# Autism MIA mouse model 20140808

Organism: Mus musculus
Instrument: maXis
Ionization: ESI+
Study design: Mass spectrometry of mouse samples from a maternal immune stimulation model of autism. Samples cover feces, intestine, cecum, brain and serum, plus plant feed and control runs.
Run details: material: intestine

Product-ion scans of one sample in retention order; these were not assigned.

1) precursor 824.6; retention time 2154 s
184.1	100
352.5	58
821.6	54
824.5	54
732.6	47
814.6	47
645.5	46
824.6	46
78.6	45
153.1	45
428.3	45
758.3	45
501.3	44
808.6	44
57.7	43
210.2	43
636.2	43
783.5	43
803.5	43
808.5	42
727.6	41
652.4	39
249.1	38
785.6	38
820.5	38
163.0	37
760.5	37
766.4	37
788.5	37
208.0	36
271.0	36
819.6	36
511.2	35
758.8	35
813.6	35
147.0	34

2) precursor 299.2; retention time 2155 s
299.2	100
190.6	31
117.1	26
240.2	23
259.2	22
92.2	20
212.9	20
299.2	20
249.6	18
213.1	15
148.2	13
256.3	12
297.1	7
154.4	3

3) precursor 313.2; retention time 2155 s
313.2	100
313.3	41
107.7	19
174.3	19
199.0	15
149.1	14
80.7	13
299.2	6

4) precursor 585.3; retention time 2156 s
299.1	100
409.8	27
212.1	22
295.1	21
451.2	21
563.6	21
384.8	21
153.1	20
422.8	20
583.4	20
279.0	20
66.9	19
176.8	19
298.6	19
582.4	19
63.8	18
300.1	18
355.2	18
184.1	18
283.1	18
213.1	18
310.9	18
187.0	17
301.1	17
338.8	17
269.1	17
518.3	17
191.2	16
230.1	16
295.5	16
582.4	16
522.1	15
520.8	15
412.9	14
504.3	13
423.3	13

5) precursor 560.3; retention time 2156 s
418.3	100
560.3	100
147.0	85
417.3	81
245.0	65
110.1	53
390.4	50
225.1	50
147.1	49
128.1	48
356.3	48
418.4	46
190.2	44
501.3	44
198.1	43
358.3	43
213.0	42
197.2	41
45.3	40
369.2	40
240.9	39
525.8	39
538.4	39
417.4	37
530.3	37
560.5	36
560.5	35
226.2	34
378.9	34
478.4	34
546.6	34
540.5	33
556.8	33
558.3	33
226.1	32
502.3	32

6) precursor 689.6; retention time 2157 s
184.1	100
689.6	23
686.4	17
549.5	17
511.8	15
550.5	15
280.3	15
547.5	15
281.2	15
133.1	14
230.1	14
324.9	13
173.6	13
77.0	12
185.2	12
407.2	12
617.3	12
687.4	12
420.2	12
413.3	12
503.3	11
188.1	11
95.1	11
269.2	11
537.5	11
689.4	10
689.6	10
283.1	10
397.3	10
686.4	10
525.2	9
548.2	9
671.4	9
570.0	9
329.2	9
372.2	9

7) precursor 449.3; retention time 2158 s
449.3	100
218.1	23
296.0	22
129.1	20
199.1	20
225.0	20
442.8	20
355.6	18
353.4	17
287.6	16
427.5	15
433.3	15
280.3	15
447.3	15
264.9	14
386.6	14
369.3	13
352.3	13
150.5	12
116.3	10
187.1	7
407.6	5
196.1	5
200.1	4
175.6	3
344.0	3
432.9	3

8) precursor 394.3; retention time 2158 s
392.3	100
394.3	80
186.4	53
380.8	47
377.8	46
181.0	44
138.0	43
205.1	43
119.1	42
224.1	42
372.3	40
391.3	39
335.1	38
232.1	38
372.8	35
155.0	34
166.9	34
231.2	34
185.1	32
394.2	32
282.2	31
333.9	31
372.8	29
262.1	26
197.0	22
372.6	21
247.2	20
200.1	17
374.7	17
372.5	14
370.3	12
161.1	10
373.7	10
166.6	6
266.1	6

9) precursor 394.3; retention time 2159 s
394.3	100
392.3	31
372.8	22
392.2	20
185.1	19
371.8	18
199.0	17
295.2	16
209.1	16
128.9	15
371.3	14
391.7	12
392.2	12
265.2	11
233.5	10
261.6	10
267.3	10
373.8	10
274.2	10
250.0	9
370.0	9
390.4	8
308.9	7
389.6	7
390.8	7
326.4	6
394.0	5
289.7	5
292.5	2

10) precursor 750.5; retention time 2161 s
184.1	100
361.3	76
747.6	73
750.6	69
390.3	56
185.1	55
748.6	50
746.6	48
389.8	46
748.5	46
391.3	44
251.2	43
269.2	42
725.5	42
105.1	41
95.1	36
703.6	36
199.1	35
135.1	34
748.5	34
292.3	32
362.3	32
147.0	32
500.4	32
290.2	31
747.4	31
394.3	30
109.1	30
121.1	30
146.1	30
161.1	30
389.3	30
509.5	30
697.4	30
748.5	30
184.0	29

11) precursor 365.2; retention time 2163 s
365.2	100
365.1	52
365.3	44
187.2	43
300.9	41
118.0	39
159.0	39
365.3	38
263.3	35
336.3	35
185.1	34
226.9	34
172.0	33
184.1	33
262.3	32
348.3	32
300.9	31
357.3	31
244.1	30
304.2	27
184.1	24
264.3	24
145.1	20
347.7	18
253.1	14
148.7	13
151.4	5
268.6	5

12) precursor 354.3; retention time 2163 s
184.1	100
264.3	40
265.3	40
354.3	36
331.3	35
125.0	25
185.1	22
295.3	19
224.2	16
264.3	15
313.3	14
169.0	14
184.0	12
92.0	12
256.3	12
113.1	12
262.2	12
210.9	11
109.0	11
127.1	11
166.1	11
96.2	11
343.3	11
186.1	10
337.3	10
50.9	10
129.4	10
338.1	10
160.4	10
239.2	10
155.6	9
343.8	9
157.6	9
333.3	9
139.7	9
184.5	9

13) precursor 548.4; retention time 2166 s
548.3	100
548.4	84
548.5	55
184.1	44
142.2	41
109.1	39
342.3	39
187.2	36
527.5	36
168.0	36
336.8	35
371.2	34
422.3	33
269.2	32
529.4	31
155.0	30
345.1	30
351.1	28
352.3	28
386.8	28
444.3	28
121.0	27
135.1	27
207.1	27
436.0	27
68.2	27
461.2	27
199.2	26
320.3	26
341.3	25
227.0	24
339.2	24
462.3	24
546.3	24
260.0	21
503.3	21

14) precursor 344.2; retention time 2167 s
184.1	100
344.2	96
325.2	78
322.3	61
105.0	54
203.1	52
324.2	50
325.2	50
208.1	46
70.9	45
294.7	44
228.0	43
244.9	43
265.3	43
267.2	43
125.0	41
155.2	40
250.3	39
264.3	38
109.1	37
113.0	36
342.2	35
342.2	35
251.3	34
256.3	33
264.7	33
282.2	32
264.0	31
327.3	31
293.7	22
184.3	20
325.4	17
234.4	17
344.6	17
184.3	13
343.8	12

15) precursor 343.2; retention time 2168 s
184.1	100
343.2	96
325.2	48
148.9	34
263.1	29
125.0	28
146.1	27
341.4	25
188.2	24
209.0	24
185.1	24
256.8	23
327.2	22
248.9	20
160.1	20
68.8	19
138.2	19
66.7	18
139.5	18
215.8	18
297.3	17
264.3	16
265.3	16
330.2	14
297.0	10
251.1	8
134.2	7
265.3	7
343.4	4

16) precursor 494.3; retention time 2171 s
353.3	100
355.3	43
96.1	36
494.3	32
492.8	32
149.1	30
433.3	30
166.0	29
176.8	29
491.4	29
193.1	27
313.3	26
419.7	26
362.9	26
439.3	26
56.2	25
322.3	25
460.8	25
494.5	25
121.1	24
354.3	24
139.0	23
239.1	23
323.3	23
342.9	23
351.2	22
382.8	22
185.1	21
264.3	21
254.2	20
187.1	20
321.1	20
356.3	20
476.3	19
481.7	18
452.4	15

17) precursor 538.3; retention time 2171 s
184.1	100
536.4	74
538.3	40
507.8	25
264.3	23
372.2	22
171.7	21
371.7	21
487.7	21
536.3	21
104.1	21
538.4	21
129.0	20
363.3	20
536.5	20
536.6	20
200.2	20
504.3	19
185.1	19
187.1	19
355.3	19
499.3	18
125.0	18
178.7	18
285.2	18
469.2	17
425.4	17
457.3	17
478.3	17
535.3	17
535.5	17
277.2	16
353.3	16
502.5	16
459.3	16
536.5	16

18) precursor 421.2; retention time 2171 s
421.2	100
419.3	27
321.1	24
419.3	24
414.8	21
221.1	21
421.3	21
184.1	20
371.7	20
323.3	19
163.0	18
412.1	18
231.1	17
401.2	17
418.3	17
55.5	17
421.3	17
294.6	17
342.8	16
400.8	16
419.2	16
336.2	15
147.0	15
210.1	14
370.2	14
309.2	14
403.2	14
418.4	14
299.2	12
417.9	12
421.1	12
187.1	12
341.3	12
355.2	12
240.9	11
258.8	11

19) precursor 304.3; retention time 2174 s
304.3	100
229.1	40
120.4	36
199.1	34
304.2	33
157.1	30
146.3	30
284.0	28
238.9	28
302.2	28
132.9	26
304.2	26
161.1	26
261.1	26
276.5	26
121.0	25
135.1	25
171.0	24
174.7	23
129.1	21
137.0	21
171.4	20
212.2	10
197.5	9
128.1	4

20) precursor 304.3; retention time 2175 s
304.3	100
304.1	51
171.8	48
124.5	42
91.1	41
239.1	41
107.1	35
214.2	35
260.6	34
130.6	31
233.2	29
135.1	26
75.5	22
289.1	22
48.1	19
77.0	10
127.4	5
151.7	5
152.9	5

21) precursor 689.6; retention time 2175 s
184.1	100
549.5	45
689.6	40
185.9	18
280.3	16
505.4	16
185.1	15
293.9	15
570.3	15
339.3	15
222.2	14
550.5	14
239.2	14
311.3	14
431.1	14
560.8	14
135.1	13
289.1	13
322.2	13
430.9	13
547.5	13
149.1	13
66.9	12
173.5	12
237.2	12
547.6	12
588.4	12
341.3	12
689.6	11
354.2	11
421.3	11
621.4	11
563.3	11
618.1	11
361.2	10
684.6	10

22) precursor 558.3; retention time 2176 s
558.4	100
556.3	55
499.3	50
163.1	39
323.3	36
353.3	36
162.1	35
335.1	34
491.3	33
229.0	32
184.1	30
145.1	29
161.1	29
399.0	29
493.8	29
496.3	29
353.2	28
91.1	28
284.0	28
188.6	27
256.3	27
533.9	26
312.9	26
555.6	25
558.7	25
87.7	24
230.2	24
469.2	24
476.7	24
555.4	24
314.3	23
415.3	23
555.7	23
348.9	22
416.3	22
382.8	21

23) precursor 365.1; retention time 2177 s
365.1	100
362.2	46
184.1	43
145.1	39
221.1	38
151.1	37
227.0	36
263.2	32
159.0	31
362.2	30
365.2	29
97.4	27
137.1	25
252.9	25
365.2	25
317.2	24
182.4	22
84.5	21
186.1	20
223.2	20
258.3	16
261.6	16
300.9	15
155.7	13
360.5	11
161.2	9
365.2	9
72.4	8

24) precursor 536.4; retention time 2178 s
536.4	100
184.1	68
87.6	26
518.4	26
454.2	24
104.1	24
534.3	23
392.3	22
477.2	20
54.4	19
166.1	18
287.9	18
239.7	17
534.3	16
174.9	16
502.8	16
283.3	15
397.4	15
499.3	15
397.6	14
442.3	14
534.2	14
63.9	13
361.2	13
534.4	13
398.3	13
253.1	12
533.4	12
255.2	12
264.3	12
533.5	11
331.9	11
382.8	11
168.4	10
186.6	10
187.1	10

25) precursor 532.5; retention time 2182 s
532.5	100
184.1	58
65.6	46
183.0	46
134.1	43
263.9	43
166.1	41
529.8	38
330.2	38
420.2	36
137.0	35
417.7	35
465.2	34
529.4	34
104.1	34
347.9	33
292.0	32
442.3	30
376.9	29
473.3	29
530.4	29
263.6	27
393.3	27
218.8	26
138.9	25
287.2	25
438.4	25
529.3	25
532.4	25
457.2	24
530.4	23
170.1	22
392.3	20
447.2	20
437.3	19
480.8	19

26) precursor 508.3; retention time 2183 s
264.3	100
493.5	67
87.8	53
505.4	50
474.5	50
239.2	48
165.1	45
508.3	44
193.1	43
439.1	42
400.8	41
494.5	41
237.2	40
367.3	38
299.5	37
302.4	37
492.5	37
207.2	36
282.3	36
498.4	36
421.3	35
380.3	34
472.1	32
413.0	32
432.2	32
383.2	30
506.4	29
365.3	25
441.3	24
237.3	23
288.4	23
154.0	23
460.2	22
435.0	21
455.2	21
413.2	18

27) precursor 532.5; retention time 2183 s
532.5	100
104.1	74
263.2	67
371.8	67
471.3	64
458.3	62
263.0	60
488.2	60
532.4	60
190.9	58
465.3	53
184.1	52
530.3	52
506.5	51
424.2	49
518.2	49
518.8	48
263.0	45
518.4	44
529.4	44
530.4	44
487.2	42
529.3	42
529.2	38
530.4	38
261.0	37
319.2	33
516.3	33
529.3	31
181.9	23
344.2	23
101.7	21
532.3	21
71.8	8
306.8	8
414.7	8

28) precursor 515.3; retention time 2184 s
515.3	100
513.3	48
417.7	39
512.5	37
472.9	29
515.2	26
139.1	26
170.3	26
433.2	26
341.3	25
283.3	24
333.3	23
415.6	23
512.3	23
456.2	22
470.3	22
142.9	22
193.1	21
227.2	21
513.4	20
145.1	19
277.2	19
494.5	18
495.3	18
495.8	18
261.7	18
283.4	18
459.3	18
184.1	17
513.4	17
315.0	17
105.9	16
343.1	16
496.3	15
215.1	15
222.9	15

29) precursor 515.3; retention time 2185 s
515.3	100
513.3	54
242.9	38
97.1	37
303.1	34
433.3	34
269.2	33
353.3	32
182.5	30
339.2	29
513.4	28
318.2	28
260.0	27
442.3	27
265.3	26
337.2	26
280.1	26
515.4	26
433.9	23
341.3	23
512.3	23
287.2	22
344.1	21
481.3	21
515.2	21
496.3	20
462.4	19
390.1	18
494.5	17
267.8	17
473.3	17
450.8	16
467.0	16
515.0	16
247.5	13
464.8	13

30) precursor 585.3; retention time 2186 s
299.1	100
299.2	54
585.3	39
528.3	36
585.4	35
73.2	34
264.3	34
397.3	34
582.4	34
163.8	33
362.2	33
299.3	32
114.0	30
297.1	30
271.2	29
521.2	28
224.1	27
278.8	27
282.3	27
353.3	27
582.4	26
300.1	26
583.3	25
115.0	24
217.1	24
302.2	23
421.3	23
583.4	23
221.1	22
437.0	22
582.5	22
212.3	21
384.8	21
583.5	21
454.7	21
540.2	21

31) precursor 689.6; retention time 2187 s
184.1	100
549.5	68
689.6	44
550.5	26
62.9	19
282.5	19
223.1	19
109.1	19
135.0	19
340.9	18
210.1	18
609.0	18
237.2	16
305.8	16
185.1	16
578.3	15
174.0	15
186.1	15
550.3	15
566.3	15
620.8	15
60.4	15
125.0	14
648.5	14
104.1	14
413.3	14
508.3	14
104.1	13
365.2	13
58.8	12
87.4	12
179.1	12
552.6	12
344.1	12
149.1	12
237.2	12

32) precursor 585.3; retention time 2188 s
299.1	100
380.5	35
215.2	34
241.4	31
211.2	30
583.4	29
300.1	29
373.8	29
451.3	27
582.4	27
583.1	27
585.4	27
286.1	26
134.0	25
243.9	25
468.0	25
515.4	25
184.1	25
582.4	25
242.0	24
351.1	24
431.2	24
520.3	24
365.3	23
337.2	23
423.8	23
581.4	23
583.2	23
389.1	22
537.3	22
583.5	22
451.2	21
315.1	21
515.3	21
548.8	21
564.3	21

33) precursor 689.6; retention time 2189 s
184.1	100
689.6	40
549.5	32
185.1	16
253.2	15
98.4	15
263.7	14
109.1	13
201.2	13
137.1	13
400.7	13
156.7	13
307.2	13
505.3	12
503.4	12
125.0	11
651.2	11
686.5	11
238.2	11
250.2	11
271.9	11
547.5	11
621.4	11
283.2	11
149.1	10
547.5	10
184.1	10
346.3	10
386.6	10
177.1	10
231.0	10
340.1	10
550.5	10
689.4	10
84.0	9
371.2	9

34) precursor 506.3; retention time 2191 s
205.2	100
307.2	100
503.8	98
397.3	94
155.0	92
432.9	92
213.2	90
345.3	86
236.2	84
405.2	84
506.4	82
264.3	80
347.3	80
492.5	80
159.0	78
351.2	78
488.8	76
207.6	72
243.1	72
504.3	72
318.5	68
341.2	68
441.0	66
460.8	64
269.2	62
199.1	58
496.4	58
503.4	58
366.3	56
235.0	52
284.9	52
194.0	50
103.4	46
493.2	46
318.5	28
434.2	24

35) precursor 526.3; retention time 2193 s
526.3	100
341.3	67
189.4	50
508.3	44
109.1	42
503.3	41
421.3	39
508.5	39
526.3	38
281.2	37
343.8	37
508.5	36
523.5	35
339.3	34
106.0	33
186.0	33
524.6	33
526.4	31
335.1	31
505.3	31
524.5	31
264.3	29
283.3	28
434.1	28
509.3	27
523.3	27
524.3	27
155.0	26
173.0	26
308.3	26
485.3	25
509.5	24
526.5	24
478.8	23
284.3	22
339.2	22

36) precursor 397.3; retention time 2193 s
397.3	100
395.3	61
356.2	35
253.7	34
332.7	30
99.2	29
122.1	29
235.6	29
159.1	28
222.1	28
285.1	28
379.3	28
395.2	28
200.1	27
394.2	27
145.0	25
179.1	25
397.4	25
64.7	24
280.3	24
120.1	22
295.2	22
395.2	22
113.0	20
342.3	20
352.4	20
378.8	20
397.2	20
364.9	18
394.3	18
397.3	18
397.5	18
210.7	17
329.2	16
395.3	8
88.9	4

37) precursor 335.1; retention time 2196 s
335.1	100
335.2	25
63.1	21
230.2	19
207.7	18
235.2	18
263.2	17
332.3	16
333.2	15
238.1	14
265.0	13
335.3	13
178.2	13
332.4	13
315.1	10
108.5	10
125.0	4
116.0	2

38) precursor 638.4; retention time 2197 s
184.1	100
638.4	73
179.1	70
375.3	70
311.3	68
75.1	67
283.3	58
315.2	58
385.2	58
500.1	57
217.0	56
273.1	56
596.8	54
164.1	53
138.0	52
185.1	52
560.3	51
119.1	49
636.4	49
357.3	48
613.9	48
227.2	47
638.4	47
196.0	46
472.9	42
634.6	42
320.3	41
250.2	39
636.5	39
287.1	38
635.2	38
635.5	37
475.1	35
476.7	35
638.6	34
553.3	33

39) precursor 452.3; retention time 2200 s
452.3	100
413.3	72
219.5	67
422.2	50
280.3	41
281.3	38
434.3	38
435.3	37
450.7	36
181.0	35
450.2	34
187.0	33
270.0	33
313.3	33
420.8	33
452.5	33
437.2	32
155.0	31
450.3	28
386.7	27
233.6	25
450.2	25
281.2	20
284.0	17
166.8	5

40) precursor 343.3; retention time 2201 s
184.1	100
264.3	46
96.1	29
110.7	29
256.3	29
167.1	28
275.2	28
303.1	27
308.2	27
337.3	27
262.2	25
343.2	25
341.2	24
343.2	24
341.3	22
285.2	22
77.9	21
225.1	21
265.3	21
123.1	19
327.2	19
250.3	18
251.3	17
208.0	16
341.2	16
249.2	15
144.0	14
341.3	12
337.5	4
